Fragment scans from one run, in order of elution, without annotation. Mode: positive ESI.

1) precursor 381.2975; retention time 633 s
* 381.2977 -> 100
* 379.2815 -> 28
* 358.1985 -> 2
* 339.1836 -> 2
* 357.1982 -> 1
* 359.1908 -> 1
* 185.0096 -> 1
* 361.3069 -> 1
* 189.0074 -> 1
* 203.0245 -> 1
* 140.9844 -> 1
* 341.1697 -> 1
* 155.0005 -> 1
* 191.0058 -> 1
* 186.9980 -> 1

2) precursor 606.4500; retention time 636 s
* 606.4509 -> 100
* 184.0730 -> 70
* 327.2265 -> 19
* 104.1039 -> 16
* 603.4155 -> 7
* 604.4736 -> 7
* 604.4133 -> 6
* 544.3466 -> 5
* 588.4555 -> 4
* 603.4825 -> 4
* 604.3687 -> 4
* 86.0933 -> 3
* 185.0751 -> 3
* 423.3931 -> 3
* 328.2305 -> 3
* 339.2190 -> 3
* 603.3705 -> 2
* 124.9972 -> 2
* 587.4440 -> 2
* 357.2259 -> 2
* 585.4077 -> 2
* 270.2484 -> 2
* 166.0573 -> 2
* 123.1140 -> 2
* 352.2283 -> 2
* 105.1117 -> 2
* 352.2630 -> 2
* 279.2382 -> 2

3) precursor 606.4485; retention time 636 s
* 606.4498 -> 100
* 184.0722 -> 60
* 327.2263 -> 22
* 104.1029 -> 14
* 603.4208 -> 12
* 185.0764 -> 8
* 603.4704 -> 7
* 328.2299 -> 6
* 339.2194 -> 5
* 604.4231 -> 5
* 604.4677 -> 5
* 124.9989 -> 4
* 588.4370 -> 3
* 544.3472 -> 3
* 321.2086 -> 3
* 357.2299 -> 3
* 589.4429 -> 3
* 95.0829 -> 3
* 258.1131 -> 3
* 334.2335 -> 2
* 424.3903 -> 2
* 604.3513 -> 2
* 337.2417 -> 2
* 544.3123 -> 2
* 340.2173 -> 2
* 335.2058 -> 2
* 185.1266 -> 2
* 254.2854 -> 2

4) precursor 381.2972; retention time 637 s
* 381.2975 -> 100
* 379.2816 -> 12
* 357.1940 -> 2
* 339.1816 -> 1

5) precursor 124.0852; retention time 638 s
* 124.0848 -> 100
* 116.9741 -> 3

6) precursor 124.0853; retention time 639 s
* 124.0852 -> 100
* 106.0300 -> 8
* 115.9618 -> 4
* 84.9612 -> 2

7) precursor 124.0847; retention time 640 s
* 124.0864 -> 100
* 114.9486 -> 4

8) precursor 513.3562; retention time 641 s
* 513.3557 -> 100
* 510.4499 -> 9
* 511.3460 -> 9
* 511.4507 -> 4
* 290.1835 -> 3
* 142.0256 -> 3
* 451.3521 -> 3
* 191.1074 -> 2
* 233.1152 -> 2
* 147.1132 -> 2
* 498.3692 -> 2
* 413.1905 -> 2
* 104.1010 -> 2
* 149.1304 -> 2
* 510.4022 -> 2
* 110.0315 -> 2
* 120.0787 -> 2
* 297.2339 -> 2
* 318.2167 -> 2
* 381.2906 -> 2
* 465.2371 -> 2
* 497.4001 -> 2
* 163.0967 -> 2
* 234.1270 -> 2
* 296.1653 -> 2
* 423.2856 -> 2
* 497.3486 -> 2
* 207.1752 -> 1

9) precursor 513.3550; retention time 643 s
* 513.3555 -> 100
* 510.4500 -> 34
* 511.4559 -> 19
* 511.3374 -> 15
* 234.1161 -> 5
* 85.0244 -> 5
* 369.3482 -> 4
* 493.4141 -> 4
* 290.1778 -> 4
* 262.1596 -> 4
* 138.0626 -> 3
* 177.1201 -> 3
* 213.0450 -> 3
* 510.3447 -> 3
* 233.1896 -> 3
* 175.1090 -> 3
* 255.2806 -> 3
* 218.1293 -> 3
* 232.1090 -> 3
* 471.3812 -> 3
* 263.1615 -> 3
* 353.2753 -> 3
* 399.3316 -> 3
* 471.4168 -> 3
* 117.0634 -> 3
* 193.0837 -> 3
* 76.0196 -> 3
* 215.1343 -> 2

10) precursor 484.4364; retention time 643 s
* 484.4360 -> 100
* 85.0255 -> 22
* 341.2993 -> 8
* 482.3564 -> 6
* 481.3582 -> 6
* 341.2331 -> 5
* 83.0866 -> 4
* 425.3663 -> 3
* 172.0781 -> 3
* 225.2769 -> 3
* 351.2962 -> 3
* 377.2215 -> 3
* 213.1242 -> 3
* 315.7909 -> 3
* 159.0472 -> 3
* 305.3113 -> 3
* 203.1618 -> 3
* 333.2130 -> 3
* 203.0740 -> 3
* 244.1463 -> 2
* 323.2346 -> 2
* 403.2002 -> 2
* 475.2777 -> 2
* 264.2077 -> 2
* 121.0873 -> 2
* 188.1148 -> 2
* 410.1270 -> 2
* 482.2725 -> 2

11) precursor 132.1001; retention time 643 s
* 132.0996 -> 100
* 86.0934 -> 93
* 121.9644 -> 31
* 109.0182 -> 11
* 101.0126 -> 10
* 87.0949 -> 10
* 119.9779 -> 8
* 97.0047 -> 7
* 115.9609 -> 7
* 114.0501 -> 6

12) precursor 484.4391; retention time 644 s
* 484.4356 -> 100
* 85.0252 -> 29
* 313.2726 -> 6
* 481.3638 -> 5
* 425.3503 -> 4
* 482.3469 -> 4
* 183.0220 -> 3
* 327.1664 -> 3
* 98.9784 -> 3
* 442.3322 -> 3
* 429.3795 -> 3
* 86.0309 -> 3
* 203.1589 -> 2
* 308.1706 -> 2
* 118.0835 -> 2
* 230.1241 -> 2
* 131.0645 -> 2
* 253.1136 -> 2
* 279.1899 -> 2
* 401.3111 -> 2
* 214.1444 -> 2
* 225.1624 -> 2
* 229.1982 -> 2
* 443.3293 -> 2
* 214.0306 -> 2
* 234.1549 -> 2
* 313.0098 -> 2
* 327.1988 -> 2

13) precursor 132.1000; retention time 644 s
* 132.0989 -> 100
* 86.0930 -> 52
* 100.0110 -> 10
* 123.9670 -> 9
* 121.9634 -> 9
* 111.0220 -> 7
* 87.0963 -> 6
* 106.0135 -> 6
* 120.0208 -> 3
* 84.0410 -> 3

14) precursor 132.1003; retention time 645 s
* 132.0999 -> 100
* 86.0941 -> 79
* 121.9650 -> 35
* 98.0058 -> 13
* 106.0144 -> 8
* 123.9633 -> 7
* 97.0063 -> 7
* 110.0143 -> 7
* 112.0138 -> 6
* 115.0731 -> 5

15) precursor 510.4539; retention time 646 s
* 510.4515 -> 100
* 85.0257 -> 8
* 391.2937 -> 4
* 142.0267 -> 3
* 493.3908 -> 3
* 451.3836 -> 3
* 507.3884 -> 3
* 269.1697 -> 2
* 457.3636 -> 2
* 147.0742 -> 2
* 491.3483 -> 2
* 201.1379 -> 2
* 473.3606 -> 2
* 475.3731 -> 2
* 107.0626 -> 2
* 144.1075 -> 2
* 331.2613 -> 2
* 385.3078 -> 2
* 465.2637 -> 2
* 143.0217 -> 2
* 153.0890 -> 2
* 491.4094 -> 2
* 196.1369 -> 2
* 354.2711 -> 2
* 105.1080 -> 2
* 129.1036 -> 2
* 165.1674 -> 2
* 243.0751 -> 2

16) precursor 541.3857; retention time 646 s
* 541.3885 -> 100
* 539.3704 -> 64
* 219.1344 -> 7
* 525.3874 -> 6
* 539.2652 -> 6
* 163.0754 -> 5
* 223.1664 -> 5
* 290.1902 -> 5
* 346.2644 -> 5
* 523.3882 -> 4
* 300.2795 -> 4
* 157.1009 -> 4
* 264.1725 -> 4
* 155.0773 -> 4
* 447.2220 -> 4
* 464.2692 -> 3
* 497.3036 -> 3
* 262.1573 -> 3
* 335.9003 -> 3
* 524.3581 -> 3
* 163.1119 -> 3
* 523.4448 -> 3
* 539.4836 -> 3
* 137.0911 -> 3
* 291.1855 -> 3
* 139.0655 -> 3
* 276.2073 -> 3
* 310.2851 -> 3

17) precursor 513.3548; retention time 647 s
* 513.3546 -> 100
* 510.4504 -> 73
* 511.4560 -> 27
* 511.3405 -> 6
* 85.0250 -> 6
* 511.4020 -> 4
* 144.1032 -> 4
* 451.3792 -> 4
* 510.3870 -> 4
* 175.1099 -> 3
* 205.0993 -> 3
* 142.0263 -> 3
* 191.0690 -> 2
* 476.3798 -> 2
* 494.3881 -> 2
* 239.1232 -> 2
* 291.1902 -> 2
* 497.3624 -> 2
* 510.3232 -> 2
* 452.4667 -> 2
* 245.1494 -> 2
* 373.7309 -> 2
* 389.0829 -> 2
* 143.1069 -> 2
* 363.2955 -> 2
* 475.3201 -> 2
* 511.2755 -> 2
* 280.1300 -> 2

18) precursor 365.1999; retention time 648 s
* 365.1950 -> 100
* 169.0114 -> 25
* 132.9942 -> 19
* 161.1418 -> 18
* 198.9991 -> 18
* 200.9953 -> 17
* 205.2099 -> 17
* 159.1177 -> 17
* 199.1482 -> 17
* 255.2113 -> 17
* 263.1375 -> 17
* 149.0226 -> 16
* 317.1909 -> 16
* 179.0337 -> 15
* 177.1013 -> 13
* 242.2036 -> 13
* 167.0346 -> 12
* 109.0995 -> 12
* 167.1341 -> 12
* 189.0024 -> 12
* 228.0965 -> 12
* 345.2860 -> 12
* 167.0016 -> 12
* 341.2244 -> 12
* 199.0267 -> 11
* 215.1730 -> 11
* 253.0777 -> 11
* 138.1298 -> 11

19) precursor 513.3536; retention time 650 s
* 513.3555 -> 100
* 510.4513 -> 49
* 511.4503 -> 25
* 511.3363 -> 14
* 510.3978 -> 6
* 495.3848 -> 4
* 85.0248 -> 4
* 262.1481 -> 4
* 292.2063 -> 4
* 367.3218 -> 4
* 233.1145 -> 3
* 413.2679 -> 3
* 144.1022 -> 3
* 497.3534 -> 3
* 242.1542 -> 3
* 227.7773 -> 3
* 174.8882 -> 3
* 217.9507 -> 3
* 219.1785 -> 3
* 179.1814 -> 3
* 135.0389 -> 2
* 209.1917 -> 2
* 245.1542 -> 2
* 511.2853 -> 2
* 472.4331 -> 2
* 496.3805 -> 2
* 511.1844 -> 2
* 511.8512 -> 2

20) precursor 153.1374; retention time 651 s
* 153.1375 -> 100
* 108.0751 -> 6

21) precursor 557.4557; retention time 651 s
* 557.4562 -> 100
* 555.3965 -> 26
* 555.4357 -> 16
* 555.3574 -> 15
* 279.2381 -> 12
* 371.1006 -> 12
* 539.4540 -> 12
* 554.3920 -> 10
* 124.0450 -> 9
* 377.3380 -> 9
* 542.4125 -> 9
* 550.5237 -> 9
* 171.1129 -> 8
* 247.1519 -> 8
* 277.2221 -> 8
* 381.3107 -> 8
* 317.2515 -> 8
* 167.1059 -> 7
* 371.3130 -> 7
* 288.1187 -> 7
* 197.1335 -> 7
* 372.1133 -> 7
* 210.1580 -> 7
* 411.3371 -> 7
* 412.3295 -> 6
* 459.2804 -> 6
* 335.2200 -> 6
* 403.3361 -> 6

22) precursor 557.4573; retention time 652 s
* 557.4563 -> 100
* 555.4061 -> 13
* 137.1293 -> 12
* 279.2317 -> 10
* 555.4410 -> 9
* 415.3535 -> 8
* 167.1051 -> 7
* 463.3763 -> 7
* 95.0818 -> 7
* 109.0977 -> 7
* 157.0884 -> 7
* 555.2849 -> 7
* 555.3691 -> 7
* 478.4059 -> 6
* 541.3868 -> 6
* 149.0919 -> 6
* 118.0735 -> 6
* 211.1479 -> 6
* 381.0613 -> 6
* 520.4303 -> 6
* 521.4012 -> 6
* 532.9901 -> 6
* 233.1583 -> 5
* 283.2105 -> 5
* 150.1345 -> 5
* 169.0982 -> 5
* 200.0532 -> 5
* 229.1922 -> 5

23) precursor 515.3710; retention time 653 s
* 515.3726 -> 100
* 513.3548 -> 92
* 512.3428 -> 6
* 499.3857 -> 5
* 501.4002 -> 4
* 447.3156 -> 4
* 513.2823 -> 4
* 337.8004 -> 3
* 245.1873 -> 3
* 81.0665 -> 2
* 185.1363 -> 2
* 308.2664 -> 2
* 461.3275 -> 2
* 109.0649 -> 2
* 131.0846 -> 2
* 233.1106 -> 2
* 496.3899 -> 2
* 95.0829 -> 2
* 225.1043 -> 2
* 278.2155 -> 2
* 349.1517 -> 2
* 498.7580 -> 2
* 122.1021 -> 2
* 142.0229 -> 2
* 232.1681 -> 2
* 414.3409 -> 2
* 497.3699 -> 2
* 106.0645 -> 2

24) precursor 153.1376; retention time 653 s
* 153.1374 -> 100
* 136.0639 -> 7

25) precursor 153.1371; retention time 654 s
* 153.1379 -> 100
* 120.9694 -> 4
* 75.5023 -> 2

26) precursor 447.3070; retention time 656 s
* 447.3107 -> 100
* 445.3192 -> 9
* 165.0922 -> 9
* 244.1370 -> 5
* 246.9603 -> 5
* 168.1367 -> 4
* 191.1110 -> 4
* 145.0907 -> 4
* 205.1569 -> 4
* 444.3517 -> 4
* 370.3664 -> 4
* 445.3536 -> 4
* 386.2369 -> 4
* 444.8784 -> 4
* 445.2368 -> 3
* 110.1020 -> 3
* 427.3543 -> 3
* 201.0498 -> 3
* 294.2673 -> 3
* 303.1907 -> 3
* 399.2028 -> 3
* 428.3647 -> 3
* 161.1302 -> 3
* 107.0452 -> 3
* 313.2942 -> 3
* 199.1098 -> 3
* 273.1826 -> 3
* 389.3324 -> 3

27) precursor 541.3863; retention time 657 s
* 541.3840 -> 100
* 539.3644 -> 28
* 300.2931 -> 16
* 318.2159 -> 11
* 282.2787 -> 9
* 262.1545 -> 8
* 525.3983 -> 7
* 352.9668 -> 6
* 441.2235 -> 6
* 538.3602 -> 6
* 218.1807 -> 5
* 503.4331 -> 5
* 356.2841 -> 5
* 163.0708 -> 5
* 205.1156 -> 5
* 245.1511 -> 5
* 371.3004 -> 4
* 373.1463 -> 4
* 538.4467 -> 4
* 290.1839 -> 4
* 523.3809 -> 4
* 287.2760 -> 4
* 252.2801 -> 4
* 134.1089 -> 4
* 290.0000 -> 4
* 435.4225 -> 4
* 455.0444 -> 4
* 83.0801 -> 4

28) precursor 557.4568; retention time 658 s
* 557.4601 -> 100
* 427.3343 -> 26
* 555.4037 -> 18
* 539.3998 -> 14
* 279.2669 -> 11
* 350.3042 -> 11
* 149.0947 -> 9
* 554.3810 -> 8
* 319.2583 -> 7
* 157.0329 -> 7
* 167.1041 -> 7
* 95.0824 -> 6
* 220.9806 -> 6
* 277.2071 -> 6
* 319.1942 -> 6
* 377.3483 -> 6
* 313.2615 -> 6
* 539.4495 -> 6
* 121.1027 -> 6
* 464.2107 -> 6
* 554.4196 -> 6
* 513.3369 -> 6
* 279.2330 -> 6
* 333.2719 -> 5
* 555.4657 -> 5
* 148.8798 -> 5
* 193.1037 -> 5
* 462.0887 -> 5

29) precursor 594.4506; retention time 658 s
* 594.4493 -> 100
* 184.0728 -> 71
* 104.1044 -> 30
* 592.4729 -> 21
* 591.4513 -> 8
* 124.9969 -> 8
* 185.0766 -> 8
* 591.4901 -> 5
* 578.3279 -> 5
* 241.1763 -> 5
* 576.4396 -> 5
* 279.2339 -> 5
* 316.2028 -> 5
* 205.0301 -> 4
* 219.1066 -> 4
* 573.3220 -> 4
* 223.1654 -> 4
* 411.3815 -> 4
* 352.1799 -> 4
* 180.1054 -> 3
* 213.0613 -> 3
* 447.7360 -> 3
* 577.5440 -> 3
* 591.5413 -> 3
* 285.2731 -> 3
* 316.1242 -> 3
* 145.0666 -> 3
* 527.4008 -> 3

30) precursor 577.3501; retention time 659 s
* 577.3494 -> 100
* 575.4674 -> 11
* 391.3575 -> 9
* 575.3859 -> 8
* 575.3303 -> 6
* 557.4532 -> 5
* 389.3379 -> 4
* 392.3588 -> 4
* 184.0748 -> 3
* 278.9979 -> 3
* 186.0748 -> 3
* 279.2341 -> 3
* 561.5140 -> 3
* 558.4657 -> 3
* 204.0878 -> 3
* 541.4670 -> 2
* 121.0984 -> 2
* 277.2103 -> 2
* 463.3772 -> 2
* 461.3604 -> 2
* 173.1330 -> 2
* 381.0387 -> 2
* 135.1133 -> 2
* 560.4686 -> 2
* 559.5123 -> 2
* 282.2844 -> 2
* 574.3882 -> 2
* 574.4436 -> 2

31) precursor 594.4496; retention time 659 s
* 594.4515 -> 100
* 184.0733 -> 78
* 592.4735 -> 49
* 104.1038 -> 21
* 592.4084 -> 10
* 246.9413 -> 7
* 124.9971 -> 7
* 105.1092 -> 7
* 576.4270 -> 6
* 86.0944 -> 6
* 592.5862 -> 4
* 307.2643 -> 4
* 421.3564 -> 4
* 591.4622 -> 4
* 591.5311 -> 3
* 293.2309 -> 3
* 204.0291 -> 3
* 245.1834 -> 3
* 183.8554 -> 3
* 259.1292 -> 3
* 400.3275 -> 3
* 592.3019 -> 3
* 184.1223 -> 3
* 285.1867 -> 3
* 575.4058 -> 3
* 186.0804 -> 3
* 251.2019 -> 3
* 259.2402 -> 3

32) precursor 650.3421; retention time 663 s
* 650.3427 -> 100
* 204.0863 -> 72
* 366.1372 -> 61
* 264.2657 -> 53
* 648.4268 -> 51
* 186.0796 -> 35
* 260.0025 -> 30
* 278.9988 -> 29
* 647.4863 -> 24
* 647.4183 -> 24
* 279.2347 -> 21
* 633.4615 -> 19
* 149.1295 -> 17
* 434.4043 -> 16
* 648.5679 -> 16
* 366.0642 -> 16
* 280.0158 -> 16
* 422.0552 -> 16
* 541.4628 -> 16
* 375.6529 -> 15
* 647.5414 -> 15
* 617.5444 -> 14
* 333.2164 -> 14
* 440.0864 -> 14
* 585.4127 -> 14
* 589.6317 -> 14
* 173.9813 -> 13
* 201.9716 -> 13

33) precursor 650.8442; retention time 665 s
* 650.8392 -> 100
* 366.1410 -> 64
* 204.0869 -> 44
* 264.2680 -> 35
* 144.0658 -> 30
* 648.4229 -> 23
* 126.0525 -> 18
* 186.0741 -> 16
* 647.4596 -> 16
* 647.4894 -> 16
* 297.0086 -> 14
* 101.0691 -> 13
* 641.3383 -> 13
* 648.4759 -> 12
* 265.2722 -> 12
* 648.8317 -> 11
* 383.0298 -> 11
* 83.0818 -> 10
* 307.2597 -> 10
* 648.5787 -> 10
* 649.3275 -> 10
* 138.0560 -> 10
* 257.0056 -> 10
* 506.4919 -> 10
* 589.5188 -> 9
* 278.9926 -> 9
* 648.3750 -> 9
* 81.0692 -> 9

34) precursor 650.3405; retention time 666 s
* 650.3400 -> 100
* 366.1392 -> 81
* 186.0760 -> 47
* 264.2707 -> 41
* 204.0859 -> 26
* 647.4462 -> 24
* 648.4570 -> 24
* 648.4896 -> 19
* 138.0563 -> 18
* 647.5092 -> 14
* 648.5908 -> 13
* 647.3817 -> 13
* 144.0657 -> 12
* 200.9896 -> 12
* 633.5078 -> 10
* 641.8300 -> 9
* 173.1194 -> 8
* 339.0234 -> 8
* 593.4534 -> 8
* 172.9736 -> 7
* 187.0826 -> 7
* 306.0107 -> 7
* 280.0101 -> 7
* 383.0194 -> 7
* 617.5463 -> 7
* 424.0584 -> 7
* 533.4011 -> 7
* 279.0000 -> 6

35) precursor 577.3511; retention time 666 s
* 577.3478 -> 100
* 557.4590 -> 17
* 279.2281 -> 13
* 539.4462 -> 11
* 559.4773 -> 11
* 575.4539 -> 10
* 575.3619 -> 9
* 561.4979 -> 8
* 575.3951 -> 8
* 391.3503 -> 7
* 465.3646 -> 7
* 81.0683 -> 6
* 574.3827 -> 6
* 171.1072 -> 6
* 184.0762 -> 6
* 277.2116 -> 6
* 559.5214 -> 6
* 463.3304 -> 5
* 558.4623 -> 5
* 556.4545 -> 5
* 267.2091 -> 4
* 574.4342 -> 4
* 95.0820 -> 4
* 121.0993 -> 4
* 461.3642 -> 4
* 123.1158 -> 4
* 275.1979 -> 4
* 291.2383 -> 4

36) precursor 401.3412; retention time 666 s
* 401.3423 -> 100
* 157.1005 -> 19
* 205.1901 -> 18
* 175.1093 -> 15
* 399.3056 -> 15
* 365.3144 -> 12
* 172.1161 -> 9
* 374.2867 -> 9
* 384.0362 -> 9
* 97.0987 -> 9
* 225.0981 -> 9
* 364.1833 -> 9
* 145.1029 -> 8
* 165.1641 -> 8
* 383.3441 -> 8
* 159.1187 -> 7
* 365.2377 -> 7
* 369.2344 -> 7
* 170.9956 -> 6
* 230.1650 -> 6
* 388.1269 -> 6
* 390.0758 -> 6
* 226.1636 -> 6
* 385.2941 -> 6
* 394.0219 -> 6
* 283.0995 -> 6
* 299.1605 -> 6
* 384.3280 -> 5

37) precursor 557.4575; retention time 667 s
* 557.4529 -> 100
* 119.0838 -> 20
* 555.3758 -> 17
* 149.1279 -> 15
* 447.3431 -> 15
* 555.4567 -> 12
* 293.2489 -> 11
* 539.4205 -> 10
* 203.1791 -> 9
* 345.9387 -> 9
* 121.0990 -> 9
* 554.3864 -> 9
* 135.1167 -> 9
* 185.1346 -> 9
* 197.0732 -> 9
* 223.1649 -> 9
* 443.3286 -> 9
* 314.2869 -> 8
* 373.1054 -> 8
* 147.1164 -> 8
* 554.4295 -> 8
* 191.1810 -> 8
* 389.3320 -> 8
* 523.4442 -> 8
* 538.4097 -> 8
* 461.3615 -> 7
* 110.0686 -> 7
* 281.2359 -> 7

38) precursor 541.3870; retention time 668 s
* 541.3864 -> 100
* 539.3720 -> 14
* 282.2789 -> 5
* 300.2885 -> 3
* 301.2952 -> 3
* 290.1840 -> 3
* 175.1121 -> 3
* 284.2934 -> 2
* 539.4610 -> 2
* 538.4739 -> 2
* 318.2156 -> 2
* 503.4037 -> 2
* 231.1702 -> 2
* 234.1204 -> 2
* 341.2608 -> 2
* 538.3870 -> 2
* 206.1305 -> 2
* 503.3044 -> 1
* 527.4059 -> 1
* 155.1063 -> 1
* 525.4227 -> 1
* 260.2424 -> 1
* 245.1641 -> 1
* 509.3803 -> 1
* 133.0962 -> 1
* 247.2076 -> 1
* 163.1085 -> 1
* 357.2766 -> 1

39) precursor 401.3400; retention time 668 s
* 401.3434 -> 100
* 365.3213 -> 24
* 399.2978 -> 15
* 383.3355 -> 14
* 384.3368 -> 12
* 399.3718 -> 12
* 253.2019 -> 11
* 125.1306 -> 10
* 127.9768 -> 9
* 311.2096 -> 9
* 183.0804 -> 9
* 397.3607 -> 9
* 399.2464 -> 8
* 187.1098 -> 8
* 399.1976 -> 8
* 361.9810 -> 8
* 364.2948 -> 8
* 123.0408 -> 8
* 381.2835 -> 7
* 386.9613 -> 7
* 86.0940 -> 7
* 211.1447 -> 7
* 385.3407 -> 7
* 147.1165 -> 6
* 255.9595 -> 6
* 121.0981 -> 6
* 259.0895 -> 6
* 189.1624 -> 6

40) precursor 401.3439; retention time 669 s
* 401.3431 -> 100
* 200.0684 -> 17
* 383.3347 -> 17
* 163.1486 -> 16
* 83.0856 -> 15
* 121.0638 -> 13
* 281.1037 -> 13
* 132.0972 -> 12
* 285.2410 -> 12
* 399.2080 -> 12
* 243.1548 -> 11
* 251.1967 -> 11
* 86.0933 -> 11
* 87.0949 -> 10
* 237.9986 -> 10
* 399.3683 -> 10
* 81.0673 -> 9
* 99.0430 -> 9
* 241.1503 -> 9
* 199.1531 -> 9
* 340.3014 -> 9
* 323.2768 -> 8
* 113.0546 -> 8
* 148.9638 -> 7
* 351.2378 -> 7
* 379.7813 -> 7
* 289.2140 -> 7
* 399.2794 -> 7

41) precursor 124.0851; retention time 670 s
* 124.0851 -> 100
* 105.9541 -> 2
* 100.9486 -> 1

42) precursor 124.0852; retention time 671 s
* 124.0840 -> 100
* 116.9604 -> 4
* 101.9430 -> 4
* 82.0618 -> 3
* 108.0595 -> 3

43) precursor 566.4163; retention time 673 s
* 566.4197 -> 100
* 425.4011 -> 54
* 426.4012 -> 16
* 548.4028 -> 16
* 300.2929 -> 12
* 394.4067 -> 10
* 282.2770 -> 9
* 563.3907 -> 6
* 563.4842 -> 5
* 549.4100 -> 5
* 563.4184 -> 5
* 216.0685 -> 4
* 104.1038 -> 4
* 142.0232 -> 4
* 202.0825 -> 4
* 106.9921 -> 4
* 281.0720 -> 3
* 268.8481 -> 3
* 411.3417 -> 3
* 523.3792 -> 3
* 426.3523 -> 3
* 505.3710 -> 3
* 545.5010 -> 3
* 108.0154 -> 3
* 425.8096 -> 3
* 237.1171 -> 3
* 188.1380 -> 3
* 427.4094 -> 3

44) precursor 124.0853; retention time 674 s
* 124.0845 -> 100
* 115.9507 -> 3
* 101.9456 -> 3

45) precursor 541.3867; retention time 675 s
* 541.3870 -> 100
* 262.1538 -> 7
* 539.3745 -> 6
* 191.1038 -> 3
* 300.2901 -> 2
* 291.1884 -> 2
* 163.0721 -> 2
* 290.1835 -> 2
* 282.2787 -> 1
* 538.3967 -> 1
* 180.0759 -> 1
* 261.1393 -> 1
* 483.4346 -> 1
* 539.4356 -> 1
* 189.1248 -> 1
* 303.2286 -> 1
* 505.4214 -> 1
* 95.0820 -> 1
* 221.1268 -> 1
* 279.2502 -> 1
* 181.0827 -> 1
* 233.1115 -> 1
* 263.1576 -> 1
* 518.5093 -> 1
* 154.0956 -> 1
* 209.0000 -> 1
* 373.7916 -> 1
* 205.1380 -> 1

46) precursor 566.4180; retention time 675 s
* 566.4183 -> 100
* 425.4027 -> 43
* 563.4205 -> 21
* 564.4424 -> 17
* 300.2875 -> 16
* 548.3967 -> 16
* 426.3965 -> 13
* 152.9928 -> 11
* 282.2753 -> 10
* 262.1528 -> 9
* 290.1833 -> 9
* 251.1971 -> 9
* 301.2457 -> 8
* 551.3012 -> 8
* 563.3476 -> 8
* 226.0415 -> 8
* 307.2670 -> 8
* 394.4264 -> 8
* 394.4064 -> 7
* 95.0821 -> 7
* 427.4052 -> 7
* 563.3700 -> 7
* 283.2859 -> 7
* 549.3909 -> 7
* 75.0536 -> 6
* 149.0999 -> 6
* 231.1770 -> 6
* 545.4100 -> 6

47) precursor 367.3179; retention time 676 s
* 367.3180 -> 100
* 365.3031 -> 11
* 364.6501 -> 1
* 175.9364 -> 1
* 365.1272 -> 1

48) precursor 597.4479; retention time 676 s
* 597.4495 -> 100
* 595.4318 -> 39
* 316.1991 -> 11
* 318.2145 -> 7
* 411.3736 -> 5
* 594.4180 -> 4
* 595.5105 -> 4
* 579.4562 -> 3
* 189.1213 -> 3
* 412.3991 -> 3
* 582.4547 -> 3
* 319.1973 -> 3
* 594.2062 -> 2
* 595.3330 -> 2
* 101.9153 -> 2
* 245.1153 -> 2
* 576.4570 -> 2
* 195.1351 -> 2
* 317.2168 -> 2
* 208.1017 -> 2
* 219.1329 -> 2
* 302.2181 -> 2
* 581.4518 -> 2
* 87.0424 -> 2
* 166.0914 -> 2
* 177.1120 -> 2
* 335.2310 -> 2
* 594.3438 -> 2

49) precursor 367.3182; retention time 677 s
* 367.3185 -> 100
* 365.3015 -> 12
* 365.1453 -> 1
* 256.0213 -> 1

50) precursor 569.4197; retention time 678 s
* 569.4172 -> 100
* 567.4008 -> 41
* 425.4047 -> 21
* 566.4161 -> 18
* 300.2867 -> 16
* 566.5538 -> 12
* 567.5707 -> 10
* 282.2751 -> 10
* 548.4055 -> 7
* 145.0807 -> 6
* 394.4040 -> 6
* 566.4670 -> 5
* 262.1504 -> 4
* 288.1631 -> 4
* 289.1764 -> 4
* 301.2751 -> 4
* 346.2493 -> 4
* 553.4218 -> 3
* 148.0860 -> 3
* 411.3447 -> 3
* 143.1101 -> 3
* 550.4081 -> 3
* 137.1292 -> 3
* 513.3475 -> 3
* 524.4321 -> 3
* 535.0211 -> 3
* 198.1791 -> 3
* 391.3172 -> 3

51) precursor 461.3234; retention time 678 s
* 461.3247 -> 100
* 459.3473 -> 18
* 166.0901 -> 10
* 458.3470 -> 6
* 151.1444 -> 5
* 357.3547 -> 5
* 153.0923 -> 4
* 309.2591 -> 4
* 377.1994 -> 4
* 441.3739 -> 4
* 249.2195 -> 4
* 305.2643 -> 4
* 382.2306 -> 4
* 459.2018 -> 4
* 187.1450 -> 4
* 299.0607 -> 4
* 414.2163 -> 4
* 107.0767 -> 4
* 183.1079 -> 4
* 369.2375 -> 4
* 83.0829 -> 3
* 190.1342 -> 3
* 213.0412 -> 3
* 317.2128 -> 3
* 331.1169 -> 3
* 185.1321 -> 3
* 441.2391 -> 3
* 101.0680 -> 3

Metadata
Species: Mus musculus
MS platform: maXis
Preparation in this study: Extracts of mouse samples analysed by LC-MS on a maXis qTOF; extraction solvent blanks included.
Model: MUP-uPA
Genotype: Iga knockout
Project: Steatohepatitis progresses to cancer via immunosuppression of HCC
